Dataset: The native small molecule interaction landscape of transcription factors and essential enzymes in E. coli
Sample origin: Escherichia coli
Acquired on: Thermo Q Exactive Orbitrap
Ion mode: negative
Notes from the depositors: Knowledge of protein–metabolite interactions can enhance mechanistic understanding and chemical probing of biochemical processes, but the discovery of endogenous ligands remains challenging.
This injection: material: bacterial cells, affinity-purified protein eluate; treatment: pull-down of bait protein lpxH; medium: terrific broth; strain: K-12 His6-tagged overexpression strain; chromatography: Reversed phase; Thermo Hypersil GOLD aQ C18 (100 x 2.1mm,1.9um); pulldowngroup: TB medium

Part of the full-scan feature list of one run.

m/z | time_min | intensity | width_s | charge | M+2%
271.228 | 2.08 | 1.6e4 | 80 | - | -
270.215 | 2.08 | 1.4e4 | 9 | - | -
117.045 | 2.08 | 1.3e4 | 31 | - | -
163.024 | 2.08 | 1.2e4 | 12 | - | -
244.905 | 2.10 | 5.8e4 | 53 | - | -
416.842 | 2.10 | 3.2e4 | 56 | - | -
182.930 | 2.10 | 1.5e4 | 31 | - | -
673.765 | 2.10 | 1.2e4 | 12 | - | -
456.803 | 2.12 | 1.2e4 | 31 | - | -
946.661 | 2.12 | 1.2e4 | 12 | - | -
204.912 | 2.15 | 4.8e4 | 42 | - | -
178.933 | 2.15 | 4.4e4 | 38 | - | -
138.940 | 2.15 | 2.2e4 | 37 | - | -
242.883 | 2.15 | 1.6e4 | 56 | - | -
840.699 | 2.15 | 1.4e4 | 21 | - | -
350.870 | 2.17 | 3.3e4 | 58 | - | -
386.845 | 2.17 | 2.1e4 | 83 | - | -
200.894 | 2.17 | 2.0e4 | 79 | - | -
734.734 | 2.17 | 1.4e4 | 17 | - | -
134.046 | 2.17 | 1.4e4 | 21 | - | -
235.118 | 2.17 | 1.2e4 | 14 | - | -
116.958 | 2.19 | 2.3e4 | 63 | - | -
664.745 | 2.19 | 1.2e4 | 30 | - | -
242.212 | 2.19 | 1.1e4 | 5 | - | -
310.877 | 2.21 | 3.3e4 | 50 | - | -
216.903 | 2.21 | 1.4e4 | 67 | - | -
134.060 | 2.21 | 1.1e4 | 18 | - | -
313.931 | 2.21 | 9.4e3 | 10 | - | -
270.812 | 2.23 | 5.0e4 | 173 | - | -
215.906 | 2.23 | 4.0e4 | 77 | - | -
149.933 | 2.23 | 1.7e4 | 64 | - | -
127.002 | 2.23 | 1.3e4 | 6 | - | -
240.887 | 2.25 | 3.7e4 | 79 | - | -
214.908 | 2.25 | 2.7e4 | 91 | - | -
130.925 | 2.25 | 2.3e4 | 74 | - | -
628.770 | 2.25 | 1.9e4 | 41 | - | -
281.160 | 2.25 | 1.5e4 | 123 | - | -
146.992 | 2.25 | 1.4e4 | 30 | - | -
143.914 | 2.25 | 1.4e4 | 59 | - | -
239.201 | 2.25 | 1.2e4 | 13 | - | -
215.056 | 2.25 | 1.1e4 | 10 | - | -
120.081 | 2.25 | 1.1e4 | 31 | - | -
562.798 | 2.27 | 1.7e4 | 42 | - | -
193.923 | 2.27 | 1.7e4 | 67 | - | -
109.028 | 2.27 | 1.5e4 | 103 | - | -
187.115 | 2.27 | 1.4e4 | 109 | - | -
282.875 | 2.27 | 1.2e4 | 37 | - | -
200.941 | 2.27 | 1.2e4 | 22 | - | -
149.096 | 2.27 | 1.1e4 | 27 | - | -
186.084 | 2.27 | 9.9e3 | 35 | - | -
522.806 | 2.30 | 1.9e4 | 44 | - | -
255.160 | 2.30 | 1.4e4 | 64 | - | -
221.118 | 2.32 | 1.1e4 | 33 | - | -
492.809 | 2.34 | 1.6e4 | 54 | - | -
188.100 | 2.34 | 1.4e4 | 49 | - | -
179.107 | 2.34 | 1.1e4 | 10 | - | -
1281.976 | 2.34 | 9.5e3 | 12 | - | -
121.069 | 2.34 | 9.4e3 | 13 | - | -
224.077 | 2.36 | 2.9e4 | 82 | - | -
214.189 | 2.36 | 1.2e4 | 5 | - | -
145.040 | 2.36 | 1.1e4 | 35 | - | -
168.019 | 2.38 | 1.2e4 | 10 | - | -
207.050 | 2.40 | 1.4e4 | 38 | - | -
426.837 | 2.40 | 1.1e4 | 31 | - | -
168.102 | 2.40 | 1.0e4 | 24 | - | -
178.071 | 2.42 | 4.3e4 | 85 | - | -
118.050 | 2.42 | 2.8e4 | 108 | - | -
456.834 | 2.42 | 2.3e4 | 41 | - | -
320.872 | 2.42 | 1.7e4 | 76 | - | -
309.170 | 2.45 | 1.3e4 | 79 | - | -
147.044 | 2.47 | 1.0e4 | 24 | - | -
150.063 | 2.49 | 1.6e4 | 85 | - | -
160.948 | 2.49 | 1.1e4 | 6 | - | -
162.076 | 2.51 | 2.6e4 | 310 | - | -
341.288 | 2.51 | 1.6e4 | 118 | - | -
242.212 | 2.51 | 1.2e4 | 33 | - | -
284.898 | 2.51 | 1.0e4 | 10 | - | -
277.144 | 2.51 | 8.5e3 | 9 | - | -
125.899 | 2.53 | 1.7e4 | 28 | - | -
168.910 | 2.53 | 1.4e4 | 62 | - | -
134.922 | 2.53 | 1.3e4 | 50 | - | -
135.080 | 2.53 | 9.1e3 | 12 | - | -
192.925 | 2.55 | 2.2e4 | 79 | - | -
558.780 | 2.55 | 1.4e4 | 58 | - | -
134.045 | 2.55 | 1.4e4 | 18 | - | -
493.806 | 2.55 | 1.1e4 | 5 | - | -
170.118 | 2.55 | 1.1e4 | 21 | - | -
265.144 | 2.55 | 1.0e4 | 15 | - | -
158.933 | 2.55 | 9.5e3 | 14 | - | -
402.006 | 2.57 | 1.2e4 | 31 | - | -
245.190 | 2.57 | 9.7e3 | 10 | - | -
356.000 | 2.59 | 1.3e4 | 32 | - | -
134.060 | 2.59 | 1.1e4 | 15 | - | -
117.045 | 2.59 | 1.1e4 | 10 | - | -
159.083 | 2.62 | 1.3e4 | 23 | - | -
119.049 | 2.62 | 9.6e3 | 14 | - | -
269.103 | 2.62 | 9.0e3 | 13 | - | -
215.164 | 2.66 | 1.8e4 | 111 | - | -
282.948 | 2.66 | 1.3e4 | 26 | - | -
148.039 | 2.66 | 1.1e4 | 10 | - | -
214.189 | 2.68 | 1.1e4 | 17 | - | -
134.046 | 2.72 | 1.4e4 | 10 | - | -
180.066 | 2.74 | 1.2e4 | 30 | - | -
269.176 | 2.74 | 1.2e4 | 51 | - | -
186.121 | 2.77 | 1.4e4 | 74 | - | -
125.899 | 2.81 | 1.6e4 | 10 | - | -
211.170 | 2.81 | 1.5e4 | 136 | - | -
356.000 | 2.81 | 1.3e4 | 9 | - | -
298.247 | 2.81 | 1.0e4 | 14 | - | -
452.817 | 2.83 | 1.8e4 | 76 | - | -
169.015 | 2.83 | 1.2e4 | 10 | - | -
267.160 | 2.83 | 9.9e3 | 12 | - | -
132.065 | 2.85 | 1.3e4 | 82 | - | -
239.201 | 2.85 | 1.1e4 | 23 | - | -
346.852 | 2.87 | 2.4e4 | 91 | - | -
158.992 | 2.87 | 1.6e4 | 29 | - | -
196.024 | 2.87 | 1.0e4 | 21 | - | -
117.045 | 2.89 | 1.5e4 | 9 | - | -
149.079 | 2.89 | 1.3e4 | 44 | - | -
200.136 | 2.89 | 1.0e4 | 9 | - | -
1381.968 | 2.92 | 1.6e4 | 67 | - | -
125.899 | 2.94 | 2.1e4 | 13 | - | -
116.024 | 2.94 | 1.2e4 | 9 | - | -
145.040 | 2.94 | 1.1e4 | 10 | - | -
129.029 | 2.96 | 1.1e4 | 24 | - | -
189.127 | 2.98 | 1.6e4 | 164 | - | -
456.803 | 2.98 | 1.2e4 | 8 | - | -
207.102 | 3.00 | 1.5e4 | 97 | - | -
225.185 | 3.02 | 1.8e4 | 126 | - | -
226.108 | 3.02 | 1.7e4 | 46 | - | -
209.154 | 3.02 | 1.4e4 | 69 | - | -
269.176 | 3.02 | 1.3e4 | 15 | - | -
564.790 | 3.02 | 1.0e4 | 12 | - | -
149.096 | 3.02 | 1.0e4 | 24 | - | -
269.078 | 3.04 | 2.9e4 | 21 | - | -
214.188 | 3.04 | 1.2e4 | 9 | - | -
114.055 | 3.06 | 3.4e4 | 339 | - | -
283.155 | 3.06 | 1.6e4 | 118 | - | -
116.042 | 3.06 | 1.5e4 | 79 | - | -
191.070 | 3.06 | 1.4e4 | 81 | - | -
134.023 | 3.06 | 1.1e4 | 22 | - | -
159.083 | 3.06 | 1.0e4 | 13 | - | -
311.974 | 3.09 | 4.9e4 | 326 | - | -
293.175 | 3.09 | 1.7e4 | 137 | - | -
233.191 | 3.09 | 1.3e4 | 71 | - | -
107.016 | 3.09 | 1.1e4 | 10 | - | -
123.055 | 3.11 | 1.2e4 | 5 | - | -
148.039 | 3.11 | 1.1e4 | 18 | - | -
300.018 | 3.13 | 1.6e4 | 21 | - | -
144.029 | 3.15 | 1.1e4 | 19 | - | -
286.002 | 3.19 | 1.8e4 | 81 | - | -
132.899 | 3.19 | 1.6e4 | 26 | - | -
355.340 | 3.19 | 1.2e4 | 88 | - | -
314.034 | 3.21 | 1.3e4 | 6 | - | -
210.040 | 3.21 | 1.3e4 | 13 | - | -
161.063 | 3.21 | 1.2e4 | 31 | - | -
188.100 | 3.24 | 1.5e4 | 47 | - | -
209.118 | 3.26 | 1.7e4 | 131 | - | -
169.069 | 3.26 | 1.4e4 | 45 | - | -
240.124 | 3.28 | 1.6e4 | 19 | - | -
245.066 | 3.28 | 1.5e4 | 37 | - | -
133.065 | 3.30 | 1.5e4 | 103 | - | -
1381.969 | 3.30 | 1.5e4 | 28 | - | -
297.959 | 3.30 | 1.4e4 | 76 | - | -
168.102 | 3.30 | 1.4e4 | 32 | - | -
172.974 | 3.30 | 1.3e4 | 79 | - | -
125.899 | 3.32 | 4.6e4 | 18 | - | -
283.191 | 3.32 | 1.6e4 | 138 | - | -
297.134 | 3.32 | 1.5e4 | 44 | - | -
249.097 | 3.32 | 1.4e4 | 35 | - | -
270.215 | 3.32 | 1.4e4 | 60 | - | -
259.082 | 3.34 | 1.9e4 | 46 | - | -
258.134 | 3.36 | 2.0e4 | 23 | - | -
149.079 | 3.36 | 1.4e4 | 28 | - | -
167.107 | 3.36 | 1.4e4 | 99 | - | -
204.087 | 3.36 | 1.3e4 | 19 | - | -
235.118 | 3.39 | 2.3e4 | 222 | - | -
242.103 | 3.39 | 1.9e4 | 106 | - | -
261.098 | 3.39 | 1.6e4 | 49 | - | -
144.054 | 3.39 | 1.4e4 | 46 | - | -
141.029 | 3.39 | 1.2e4 | 13 | - | -
230.103 | 3.41 | 8.7e4 | 15 | - | -
180.066 | 3.41 | 2.5e4 | 199 | - | -
150.956 | 3.41 | 2.2e4 | 64 | - | -
247.082 | 3.41 | 2.0e4 | 79 | - | -
233.924 | 3.41 | 2.0e4 | 67 | - | -
222.040 | 3.41 | 1.8e4 | 10 | - | -
165.003 | 3.41 | 1.6e4 | 19 | - | -
199.006 | 3.41 | 1.5e4 | 10 | - | -
195.050 | 3.41 | 1.4e4 | 13 | - | -
157.013 | 3.41 | 1.4e4 | 10 | - | -
216.095 | 3.41 | 1.2e4 | 9 | - | -
193.050 | 3.41 | 1.2e4 | 17 | - | -
154.013 | 3.41 | 1.2e4 | 13 | - | -
215.128 | 3.43 | 4.8e4 | 262 | - | -
211.060 | 3.43 | 1.3e4 | 33 | - | -
256.119 | 3.43 | 1.3e4 | 10 | - | -
146.081 | 3.45 | 3.8e4 | 340 | - | -
269.176 | 3.45 | 1.4e4 | 17 | - | -
192.066 | 3.45 | 1.3e4 | 17 | - | -
